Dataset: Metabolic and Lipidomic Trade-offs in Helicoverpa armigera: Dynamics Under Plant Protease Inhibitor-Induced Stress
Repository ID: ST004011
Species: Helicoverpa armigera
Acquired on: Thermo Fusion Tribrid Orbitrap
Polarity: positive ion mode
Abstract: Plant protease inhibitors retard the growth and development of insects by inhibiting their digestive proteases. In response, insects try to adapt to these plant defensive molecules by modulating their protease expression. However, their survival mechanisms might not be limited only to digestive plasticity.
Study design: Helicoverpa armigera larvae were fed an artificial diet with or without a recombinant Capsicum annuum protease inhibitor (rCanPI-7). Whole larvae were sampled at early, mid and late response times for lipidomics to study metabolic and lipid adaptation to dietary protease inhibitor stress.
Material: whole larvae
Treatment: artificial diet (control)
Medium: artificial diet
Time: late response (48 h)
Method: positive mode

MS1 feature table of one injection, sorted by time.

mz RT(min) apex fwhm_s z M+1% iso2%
870.661 12.30 8.0e5 13 1 58 -
838.632 12.30 3.6e5 20 - - -
835.602 12.30 2.3e5 18 - - -
944.558 12.30 1.7e5 9 - - -
433.367 12.30 1.1e5 20 - - -
797.613 12.33 8.6e5 12 1 75 -
626.535 12.33 5.4e5 13 - - -
864.571 12.33 1.9e5 9 - - -
603.496 12.33 1.9e5 14 - - -
339.345 12.33 1.9e5 105 - - -
1118.345 12.33 1.6e5 11 - - -
719.607 12.33 1.5e5 15 - - -
804.623 12.33 1.4e5 14 - - -
666.639 12.33 1.4e5 13 - - -
779.604 12.35 8.2e5 11 1 52 -
767.603 12.35 8.1e5 11 1 60 -
565.519 12.35 6.8e5 15 1 54 -
809.613 12.35 4.5e5 11 - - -
760.627 12.35 4.4e5 20 - - -
850.554 12.35 4.3e5 20 1 55 -
283.263 12.35 3.0e5 13 - - -
629.512 12.35 3.0e5 13 - - -
447.117 12.35 2.6e5 14 - - -
539.503 12.35 2.4e5 13 - - -
756.553 12.35 2.1e5 27 1 42 -
766.573 12.35 2.0e5 7 - - -
866.541 12.35 1.6e5 16 - - -
632.559 12.38 5.5e5 9 - - -
597.485 12.38 3.0e5 11 - - -
445.367 12.38 2.8e5 18 - - -
583.549 12.38 2.3e5 13 - - -
650.572 12.38 1.9e5 16 - - -
774.540 12.38 1.8e5 13 - - -
839.635 12.38 1.7e5 9 - - -
644.558 12.38 1.7e5 9 - - -
620.559 12.38 1.7e5 16 - - -
571.470 12.38 1.4e5 9 - - -
657.506 12.41 8.6e5 8 1 61 14
693.564 12.41 5.8e5 18 1 48 -
659.483 12.41 4.8e5 8 1 50 -
